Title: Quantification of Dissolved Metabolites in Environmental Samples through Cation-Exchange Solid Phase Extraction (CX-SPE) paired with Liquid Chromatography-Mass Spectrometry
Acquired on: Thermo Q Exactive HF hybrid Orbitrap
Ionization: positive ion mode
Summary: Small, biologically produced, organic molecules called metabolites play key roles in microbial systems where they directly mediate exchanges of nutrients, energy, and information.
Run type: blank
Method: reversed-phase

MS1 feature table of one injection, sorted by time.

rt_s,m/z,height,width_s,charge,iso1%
148,222.149,3.0e5,10,1,18
148,214.180,1.9e5,5,-,-
149,185.130,1.1e5,4,-,-
149,308.222,1.2e5,11,-,-
149,234.149,1.2e5,5,-,-
149,217.107,8.9e4,3,-,-
150,397.216,1.2e5,4,1,27
150,153.055,1.2e5,5,-,-
150,206.115,1.4e5,4,-,-
150,367.259,1.1e5,3,-,-
150,110.522,1.5e5,5,-,-
151,222.113,9.3e4,25,-,-
151,109.102,1.6e5,6,-,-
151,153.001,9.2e4,6,-,-
152,232.928,9.3e4,131,-,-
152,250.144,4.3e5,4,1,14
152,135.044,2.7e5,5,-,-
152,180.102,2.5e5,4,-,-
152,187.144,1.2e5,4,-,-
153,244.100,1.1e5,4,-,-
153,196.133,1.9e5,6,-,-
153,110.522,1.6e5,1,-,-
153,349.053,1.5e5,4,-,-
153,390.080,1.2e5,4,-,-
154,210.149,3.0e5,6,1,11
155,167.056,1.9e5,4,-,-
155,230.175,1.4e5,5,-,-
155,149.045,1.3e5,4,-,-
155,190.072,8.5e4,4,-,-
156,195.138,1.9e5,4,-,-
156,123.117,1.5e5,7,-,-
156,143.107,8.8e4,6,-,-
157,266.175,1.7e5,6,-,-
157,196.095,4.9e5,4,1,8
157,110.522,1.4e5,5,-,-
157,90.056,9.0e4,5,-,-
157,129.091,8.8e4,12,-,-
158,132.102,1.7e5,4,-,-
158,211.133,1.7e5,6,-,-
158,99.014,1.0e5,10,-,-
159,194.118,4.9e5,9,-,-
159,296.222,2.4e5,4,-,-
159,145.134,1.3e5,5,-,-
159,236.165,1.4e5,6,-,-
160,256.154,2.2e5,4,1,16
160,302.175,9.7e4,4,-,-
160,219.141,8.2e4,4,-,-
160,219.113,1.0e5,5,-,-
161,166.086,2.0e5,11,-,-
161,278.212,2.0e5,4,1,22
162,155.107,1.2e5,7,-,-
162,262.111,1.1e5,7,-,-
164,99.014,1.0e5,3,-,-
164,221.092,9.2e4,4,-,-
165,109.065,1.3e5,5,-,-
165,246.149,5.4e5,4,1,17
166,224.128,1.2e5,8,-,-
166,111.081,1.4e5,11,-,-
167,169.086,2.3e5,9,1,15
167,169.142,1.1e5,10,-,-
167,232.154,1.1e5,6,-,-
167,130.123,1.6e5,4,-,-
167,237.094,1.3e5,5,-,-
168,228.105,1.5e5,6,-,-
168,371.228,3.3e5,5,1,20
168,416.286,4.3e5,5,1,18
168,311.077,1.4e5,4,1,24
168,409.184,8.8e4,5,-,-
169,278.212,1.2e5,5,-,-
169,181.086,3.2e5,5,-,-
170,248.072,3.7e5,6,-,-
170,127.076,3.3e5,5,-,-
170,153.037,1.0e5,7,-,-
171,185.130,9.7e4,3,-,-
171,207.113,1.3e5,7,-,-
171,206.115,1.0e5,4,-,-
171,145.000,8.5e4,180,-,-
173,402.234,1.8e5,5,1,22
173,171.102,1.4e5,9,-,-
174,191.082,1.6e5,4,-,-
174,111.044,1.0e5,6,-,-
174,110.522,1.4e5,3,-,-
174,210.113,9.9e4,10,-,-
175,153.091,1.6e5,10,-,-
175,136.076,4.3e5,4,1,9
175,236.128,1.4e5,5,-,-
175,151.075,1.1e5,8,-,-
176,255.944,1.8e5,210,-,-
176,234.149,8.8e4,13,-,-
176,196.133,3.7e5,10,1,12
176,222.149,2.5e5,7,-,-
176,136.039,1.4e5,5,-,-
177,145.122,1.0e5,5,-,-
177,99.014,9.7e4,12,-,-
178,247.086,3.9e5,4,-,-
178,130.562,3.2e5,5,-,-
178,182.118,1.9e5,10,-,-
178,252.198,1.7e5,4,-,-
178,201.089,9.5e4,4,-,-
178,263.058,8.4e4,3,-,-
